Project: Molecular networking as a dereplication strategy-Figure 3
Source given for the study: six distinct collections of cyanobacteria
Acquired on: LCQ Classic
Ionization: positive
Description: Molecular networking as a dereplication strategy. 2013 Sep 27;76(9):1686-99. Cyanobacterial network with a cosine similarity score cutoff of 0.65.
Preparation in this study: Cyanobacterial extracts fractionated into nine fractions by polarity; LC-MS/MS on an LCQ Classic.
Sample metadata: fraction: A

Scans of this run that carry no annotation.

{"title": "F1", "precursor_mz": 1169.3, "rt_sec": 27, "mz": [461.0,463.0,479.0,721.5,793.5,803.1,867.1,885.1,1015.3,1069.6,1087.4,1089.4,1133.3,1150.4,1151.3,1169.3], "abundance": [61,56,43,23,23,20,40,106,28,33,66,89,52,23,999,185]}

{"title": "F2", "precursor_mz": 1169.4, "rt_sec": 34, "mz": [423.0,461.1,462.9,479.0,481.1,793.4,867.1,885.1,997.3,1015.2,1087.4,1089.4,1133.3,1151.3,1169.3], "abundance": [21,62,33,38,32,45,80,155,22,27,48,48,54,999,294]}

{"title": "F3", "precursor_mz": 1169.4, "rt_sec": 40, "mz": [461.0,463.0,479.0,515.1,721.5,867.2,885.2,1015.3,1069.4,1071.4,1087.4,1089.4,1133.4,1151.3,1169.3], "abundance": [44,29,28,25,22,84,114,46,34,28,46,26,31,999,273]}

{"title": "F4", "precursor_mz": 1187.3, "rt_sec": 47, "mz": [493.0,494.9,510.8,512.2,513.1,730.9,899.1,915.7,917.1,1001.2,1018.3,1019.2,1105.4,1107.3,1151.0,1168.4,1169.3,1187.4], "abundance": [30,22,26,40,24,32,39,24,55,231,60,704,50,59,21,75,999,134]}

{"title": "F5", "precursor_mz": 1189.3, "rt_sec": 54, "mz": [495.1,513.1,639.5,666.0,697.2,781.0,901.0,918.0,919.1,933.3,984.5,985.2,1002.1,1003.2,1020.6,1021.3,1089.4,1107.5,1153.4,1170.5,1171.2,1189.3], "abundance": [84,54,58,41,52,41,54,40,171,40,42,41,108,403,197,639,64,87,44,110,999,156]}

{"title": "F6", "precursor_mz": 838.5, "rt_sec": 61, "mz": [430.5,498.1,498.8,566.5,578.4,582.9,615.9,622.7,634.5,639.7,659.6,669.5,682.5,702.4,737.4,769.3,770.4,782.0,791.7,794.0,828.3,838.3], "abundance": [90,130,57,122,69,285,44,53,63,40,56,185,59,218,67,130,220,42,155,80,107,999]}

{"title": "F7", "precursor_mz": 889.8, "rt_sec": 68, "mz": [341.2,431.1,435.7,532.4,564.9,584.7,619.5,672.1,683.6,737.7,753.5,754.2,778.5,803.2,807.9,821.4,831.3,843.0,845.3,872.3,882.9,890.0], "abundance": [210,132,137,497,597,172,403,164,270,113,905,207,859,847,144,250,80,999,408,436,181,461]}

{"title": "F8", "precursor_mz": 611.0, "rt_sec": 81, "mz": [224.4,227.3,238.5,268.5,270.0,284.5,285.7,298.4,307.7,308.7,321.7,325.3,326.2,354.8,355.7,370.8,371.5,414.7,415.6,489.7,584.8,593.9], "abundance": [45,72,45,67,57,110,63,70,51,55,275,60,40,723,999,40,62,46,94,109,40,48]}

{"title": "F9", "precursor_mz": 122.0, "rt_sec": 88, "mz": [101.6,108.9,109.7,110.5,122.1], "abundance": [217,10,14,235,999]}

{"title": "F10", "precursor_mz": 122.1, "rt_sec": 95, "mz": [101.7,110.4,111.1,122.0], "abundance": [119,161,8,999]}

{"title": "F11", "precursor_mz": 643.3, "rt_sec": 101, "mz": [198.9,207.2,220.8,238.6,251.4,282.0,295.2,352.4,370.4,387.9,415.2,476.4,524.7,571.1,574.7,585.4,593.8,603.9,625.8,634.6,635.4,637.3], "abundance": [131,152,493,94,117,78,106,153,136,78,184,211,95,201,274,104,92,161,360,999,263,225]}

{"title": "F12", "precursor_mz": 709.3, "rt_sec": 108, "mz": [220.8,222.2,229.0,242.6,295.4,308.8,374.7,388.1,396.8,405.2,415.0,547.0,561.8,572.8,590.5,613.7,625.8,648.2,677.6,680.5,691.9,700.6], "abundance": [285,190,136,131,147,406,230,266,132,113,109,225,177,241,108,164,165,185,173,115,248,999]}

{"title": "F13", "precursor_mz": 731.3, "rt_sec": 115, "mz": [218.6,220.8,251.3,264.8,295.0,318.3,325.9,370.5,371.2,376.8,502.5,575.0,607.8,662.5,686.2,689.8,692.1,703.2,714.1,720.4,722.7,731.4], "abundance": [280,999,248,379,585,681,442,334,253,255,228,304,301,368,232,257,307,305,276,454,755,977]}

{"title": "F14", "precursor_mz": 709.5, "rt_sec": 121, "mz": [218.2,220.9,264.5,273.2,282.0,306.2,328.0,331.0,353.0,377.9,440.6,528.7,573.1,591.0,613.6,651.8,670.2,675.8,679.2,692.5,700.6,702.7], "abundance": [235,145,235,269,66,401,208,182,86,75,136,999,173,410,67,219,213,210,233,647,697,68]}

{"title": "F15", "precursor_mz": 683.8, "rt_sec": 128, "mz": [211.0,273.9,324.8,342.1,354.4,358.6,364.8,366.7,372.7,379.9,381.5,397.0,428.8,665.8], "abundance": [211,59,42,123,45,636,30,66,70,43,528,58,999,61]}

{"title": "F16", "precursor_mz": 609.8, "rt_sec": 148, "mz": [220.4,266.7,269.1,282.5,284.6,298.6,307.6,309.4,315.8,321.5,327.9,354.8,355.7,367.3,372.4,386.6,414.9,441.7,488.7,504.3,576.5,592.1], "abundance": [22,33,26,61,186,33,127,39,28,26,27,999,24,39,51,58,20,97,20,27,48,527]}

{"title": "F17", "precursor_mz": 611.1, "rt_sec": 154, "mz": [220.6,238.3,251.3,256.3,264.7,273.3,284.7,285.7,298.9,299.9,308.7,322.0,338.5,354.8,355.8,364.2,372.0,373.0,415.0,577.8,590.7,605.0], "abundance": [65,84,104,49,55,50,277,192,177,52,130,68,94,920,999,83,127,62,59,55,67,176]}

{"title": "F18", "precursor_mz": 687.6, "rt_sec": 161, "mz": [220.8,222.8,242.8,264.8,358.2,359.6,360.5,397.4,429.8,430.9,448.7,458.9,514.7,551.0,568.7,600.0,617.2,620.5,656.5,660.9,669.9,678.7], "abundance": [172,137,175,162,220,796,191,160,169,999,230,200,179,129,342,182,150,142,351,138,218,943]}

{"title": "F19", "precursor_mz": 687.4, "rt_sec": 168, "mz": [242.2,270.8,285.7,286.8,298.8,309.8,344.4,354.7,358.9,360.3,361.5,367.5,381.2,429.7,430.9,431.9,489.8,560.1,563.7,625.8,634.1,658.0], "abundance": [173,106,428,513,155,181,337,465,116,999,148,578,252,180,351,191,137,338,182,121,193,120]}

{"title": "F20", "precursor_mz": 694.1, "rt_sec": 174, "mz": [198.8,220.8,242.8,251.1,255.9,270.5,273.3,308.9,326.9,340.8,349.4,576.1,590.8,607.9,625.9,648.7,676.9,678.3,679.0,679.7,685.1,688.0], "abundance": [413,455,198,736,253,217,220,226,172,157,321,179,519,147,272,331,469,999,562,149,538,249]}

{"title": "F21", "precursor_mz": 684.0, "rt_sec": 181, "mz": [208.8,261.7,265.1,269.0,284.7,342.4,354.8,356.4,358.3,379.9,381.4,386.1,428.8,639.6,684.3], "abundance": [21,33,22,39,42,76,84,39,289,27,155,27,999,55,32]}

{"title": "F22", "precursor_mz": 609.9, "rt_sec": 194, "mz": [214.7,237.6,269.0,282.2,284.5,291.9,298.2,307.8,324.8,325.5,354.7,371.9,372.6,400.7,414.9,576.7,594.1], "abundance": [26,27,141,24,203,26,164,75,61,40,999,82,88,98,92,222,39]}

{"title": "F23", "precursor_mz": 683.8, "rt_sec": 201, "mz": [236.3,238.7,284.8,298.5,307.6,324.9,354.7,358.5,368.6,380.6,381.4,399.1,426.6,428.7,444.8,446.2,488.8,497.8,521.7], "abundance": [23,48,41,248,24,40,146,414,26,31,351,29,56,999,27,31,28,21,90]}

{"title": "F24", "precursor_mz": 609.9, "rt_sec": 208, "mz": [238.5,268.7,282.4,284.6,291.6,297.3,298.4,307.8,319.4,320.7,321.6,325.3,354.8,372.3,394.9,395.8,414.4,417.4,432.1,488.7,576.6], "abundance": [72,68,36,345,102,36,110,62,26,26,24,56,999,86,42,41,59,29,36,29,25]}

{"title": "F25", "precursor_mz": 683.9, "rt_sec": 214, "mz": [241.0,269.0,284.7,294.7,325.3,340.8,342.3,354.9,357.6,358.5,379.9,381.3,398.5,428.8,446.2,528.4], "abundance": [20,21,47,28,35,49,90,252,33,557,40,263,28,999,24,25]}

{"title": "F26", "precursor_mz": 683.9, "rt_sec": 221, "mz": [238.6,284.3,321.3,325.1,341.9,342.8,354.8,358.5,365.4,381.4,428.8,488.8,666.9], "abundance": [45,30,27,65,42,39,148,483,20,192,999,21,34]}

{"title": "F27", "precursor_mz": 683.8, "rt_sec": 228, "mz": [295.1,298.1,307.5,321.4,325.1,354.8,358.5,365.6,381.3,404.9,415.1,428.8,609.5], "abundance": [52,34,48,33,63,223,749,27,374,34,21,999,27]}

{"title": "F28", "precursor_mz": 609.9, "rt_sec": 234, "mz": [238.3,248.0,268.9,282.3,284.7,298.5,307.7,321.6,324.7,325.3,354.8,372.1,395.6,414.7,441.7], "abundance": [41,28,44,41,226,58,113,36,43,20,999,45,29,31,33]}

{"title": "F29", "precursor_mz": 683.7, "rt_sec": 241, "mz": [247.8,298.3,321.5,325.2,340.0,342.3,355.0,357.5,358.5,365.1,373.0,381.4,428.8,445.5,446.6,490.6,562.8,650.7], "abundance": [80,28,35,196,31,35,195,78,819,67,24,455,999,22,52,44,34,22]}

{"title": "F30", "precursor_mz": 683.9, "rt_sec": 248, "mz": [224.5,238.6,284.6,291.6,298.5,302.7,307.6,325.0,342.0,354.8,358.4,363.1,365.4,381.4,428.7,444.6,491.6], "abundance": [76,48,43,36,47,45,34,51,51,224,517,33,81,378,999,21,48]}

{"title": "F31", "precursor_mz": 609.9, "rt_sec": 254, "mz": [238.7,267.0,282.8,284.7,297.7,298.6,307.7,321.4,325.0,354.8,370.4,372.4,415.0,418.4,488.9,580.8], "abundance": [42,55,36,198,61,112,117,22,73,999,106,25,47,90,27,25]}

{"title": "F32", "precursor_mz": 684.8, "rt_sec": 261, "mz": [224.8,284.7,294.8,307.7,325.2,341.6,342.4,343.2,354.9,355.9,358.5,359.4,365.4,366.2,381.4,382.5,383.6,428.8,429.8,666.3], "abundance": [34,40,22,33,23,22,67,24,152,26,455,134,21,29,299,69,22,999,280,46]}

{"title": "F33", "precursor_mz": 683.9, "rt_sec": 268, "mz": [238.4,284.5,324.9,342.3,354.9,357.9,358.6,362.5,365.3,381.4,428.7], "abundance": [33,64,56,45,217,70,793,21,38,236,999]}

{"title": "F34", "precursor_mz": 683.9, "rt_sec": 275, "mz": [247.7,284.7,294.7,298.5,342.7,354.8,358.5,381.4,428.8,444.9], "abundance": [20,76,43,53,23,195,687,155,999,32]}

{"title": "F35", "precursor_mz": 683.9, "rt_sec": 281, "mz": [268.8,284.5,298.1,325.0,340.8,342.2,354.8,357.2,358.5,365.4,372.6,379.6,381.3,382.4,428.8,488.5,547.6,683.8], "abundance": [52,52,30,83,23,48,197,32,732,20,53,28,356,23,999,35,21,23]}

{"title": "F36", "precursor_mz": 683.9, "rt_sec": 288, "mz": [266.8,284.7,294.7,307.4,321.5,325.2,342.2,354.8,358.5,365.3,381.5,428.7], "abundance": [34,31,22,23,36,48,126,100,668,31,380,999]}

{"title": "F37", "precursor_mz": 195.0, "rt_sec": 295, "mz": [88.3,132.9,137.9,138.9,150.9,176.8,194.9], "abundance": [25,133,999,79,34,81,194]}

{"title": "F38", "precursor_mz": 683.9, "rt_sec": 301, "mz": [226.6,284.6,289.7,294.6,302.6,307.7,325.1,354.7,358.4,379.9,381.4,412.5,428.7,488.6], "abundance": [26,50,29,27,21,21,47,130,553,23,348,26,999,24]}

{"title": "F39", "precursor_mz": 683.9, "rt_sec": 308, "mz": [238.4,268.8,284.7,325.1,342.3,354.8,357.9,358.6,365.3,371.0,372.7,380.8,381.5,398.7,428.7,678.2], "abundance": [29,30,49,23,30,259,64,437,51,49,39,45,461,24,999,25]}

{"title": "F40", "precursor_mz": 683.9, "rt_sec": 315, "mz": [224.7,238.5,284.8,298.4,325.1,334.8,342.4,354.9,357.7,358.5,365.0,381.5,428.8], "abundance": [21,39,28,27,38,26,48,158,72,371,23,304,999]}

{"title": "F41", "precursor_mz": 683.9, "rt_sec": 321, "mz": [298.3,342.4,354.7,357.5,358.5,365.3,381.4,428.0,428.8], "abundance": [45,76,117,21,544,49,307,28,999]}

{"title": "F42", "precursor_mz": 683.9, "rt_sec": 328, "mz": [224.8,268.8,284.6,294.8,325.1,342.3,354.7,357.8,358.5,380.2,381.5,428.1,428.8,444.6,677.8], "abundance": [23,32,34,27,22,44,145,55,527,28,337,25,999,32,49]}

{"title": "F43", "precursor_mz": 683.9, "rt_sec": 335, "mz": [226.6,238.5,291.8,321.3,325.0,342.4,354.9,357.8,358.5,365.3,380.8,381.5,411.5,428.8,444.9], "abundance": [23,34,41,29,39,58,97,27,645,73,38,337,21,999,34]}

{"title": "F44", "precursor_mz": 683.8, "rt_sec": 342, "mz": [238.5,260.7,284.7,307.6,325.1,354.1,354.8,356.9,357.7,358.5,381.4,418.4,428.8,488.6], "abundance": [23,21,57,38,39,33,74,30,32,562,298,31,999,20]}

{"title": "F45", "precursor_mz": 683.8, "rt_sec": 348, "mz": [238.5,247.8,342.1,354.8,357.4,358.4,365.4,381.5,428.8,441.5,444.6,446.3,488.8], "abundance": [28,25,34,83,27,409,48,195,999,23,43,33,23]}

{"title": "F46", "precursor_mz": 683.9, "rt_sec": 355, "mz": [238.3,264.3,284.8,286.9,298.5,307.2,309.1,325.0,354.9,357.8,358.6,365.3,381.5,413.1,428.8,488.8], "abundance": [43,22,30,52,31,22,25,89,213,110,432,47,326,27,999,36]}

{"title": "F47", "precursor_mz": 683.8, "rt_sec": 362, "mz": [209.2,238.3,247.5,269.0,284.6,294.8,308.2,318.7,321.9,342.0,354.8,358.5,381.4,428.1,428.8], "abundance": [26,34,25,53,82,23,29,25,20,76,88,553,320,42,999]}

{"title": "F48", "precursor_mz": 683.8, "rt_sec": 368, "mz": [238.3,284.7,307.8,325.0,342.6,354.7,357.4,358.5,365.2,371.8,381.4,385.3,428.1,428.8,446.5], "abundance": [24,52,32,32,88,73,22,571,25,28,272,43,76,999,36]}

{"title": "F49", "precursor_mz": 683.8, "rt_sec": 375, "mz": [238.7,268.8,291.8,307.8,325.3,342.4,354.8,358.5,381.5,428.7], "abundance": [31,30,32,33,22,31,107,360,229,999]}

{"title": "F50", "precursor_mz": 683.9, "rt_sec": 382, "mz": [228.7,238.4,307.5,324.9,342.2,354.7,357.9,358.5,365.1,370.7,381.6,398.2,428.2,428.8,580.3], "abundance": [24,23,116,48,53,96,88,489,56,22,308,30,30,999,22]}

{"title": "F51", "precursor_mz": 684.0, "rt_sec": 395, "mz": [238.6,325.0,342.5,354.9,357.5,358.4,381.4,383.5,428.8,446.2,488.5], "abundance": [21,22,30,98,22,551,334,20,999,22,26]}

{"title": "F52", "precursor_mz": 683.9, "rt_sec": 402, "mz": [238.6,284.8,291.9,298.5,307.6,342.3,354.7,358.4,364.3,380.9,381.6,415.0,428.1,428.8,562.9], "abundance": [33,83,57,30,56,60,151,597,22,66,242,21,21,999,21]}

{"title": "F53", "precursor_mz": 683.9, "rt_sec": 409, "mz": [238.4,294.9,309.4,321.2,342.4,354.8,356.1,357.9,358.5,364.8,370.9,380.9,381.5,428.8,488.8,621.5], "abundance": [53,43,21,35,40,163,21,69,517,30,35,74,211,999,74,21]}

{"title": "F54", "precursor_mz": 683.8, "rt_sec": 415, "mz": [224.8,238.6,249.8,284.0,354.8,358.4,381.4,428.1,428.7,488.8], "abundance": [22,29,21,50,91,607,413,25,999,32]}

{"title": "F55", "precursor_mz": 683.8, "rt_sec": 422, "mz": [238.6,268.9,284.6,298.7,342.4,354.9,357.7,358.5,365.3,380.7,381.5,386.2,428.8,444.6], "abundance": [28,20,53,30,89,67,57,571,51,24,281,23,999,39]}

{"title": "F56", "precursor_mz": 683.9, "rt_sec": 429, "mz": [238.6,291.8,342.2,354.9,357.8,358.5,364.4,365.3,381.3,395.1,418.6,428.7,441.5,445.5,488.8,650.9], "abundance": [20,21,75,94,92,470,29,45,309,27,30,999,23,21,33,23]}

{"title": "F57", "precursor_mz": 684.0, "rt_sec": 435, "mz": [268.9,282.4,298.4,307.2,325.2,342.4,354.7,358.5,365.3,380.4,381.4,382.4,428.8], "abundance": [27,27,30,23,63,30,163,544,49,41,310,25,999]}

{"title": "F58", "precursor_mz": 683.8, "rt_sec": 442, "mz": [220.9,238.5,247.4,298.4,305.3,325.2,354.6,358.5,365.1,381.2,428.7,444.6,652.1,665.4], "abundance": [31,46,35,37,22,80,86,548,28,359,999,40,35,40]}

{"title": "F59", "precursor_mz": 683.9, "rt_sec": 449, "mz": [291.8,298.2,307.5,321.6,325.3,342.6,354.8,357.3,358.5,365.3,380.3,381.5,414.7,428.7,444.8], "abundance": [26,24,21,20,34,33,106,27,387,39,38,330,28,999,38]}

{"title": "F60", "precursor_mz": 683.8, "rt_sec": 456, "mz": [224.5,238.6,298.4,354.8,357.9,358.5,365.5,380.7,381.5,382.4,428.8,444.6,488.6], "abundance": [33,26,28,43,23,392,23,98,324,21,999,30,25]}

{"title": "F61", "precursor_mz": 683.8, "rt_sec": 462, "mz": [268.8,284.8,321.3,325.0,342.4,354.8,357.9,358.6,364.8,380.8,381.5,428.7], "abundance": [30,79,36,33,95,139,95,419,39,89,395,999]}

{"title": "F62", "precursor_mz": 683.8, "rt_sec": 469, "mz": [238.5,240.8,268.9,291.8,307.8,325.3,342.5,354.9,357.9,358.5,365.4,372.2,381.3,428.8,441.9], "abundance": [32,25,72,29,32,51,25,170,29,379,25,46,254,999,31]}

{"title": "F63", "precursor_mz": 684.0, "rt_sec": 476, "mz": [269.1,307.7,325.3,342.0,354.8,358.5,381.4,428.7,446.5,488.7], "abundance": [21,21,35,26,134,450,295,999,47,37]}
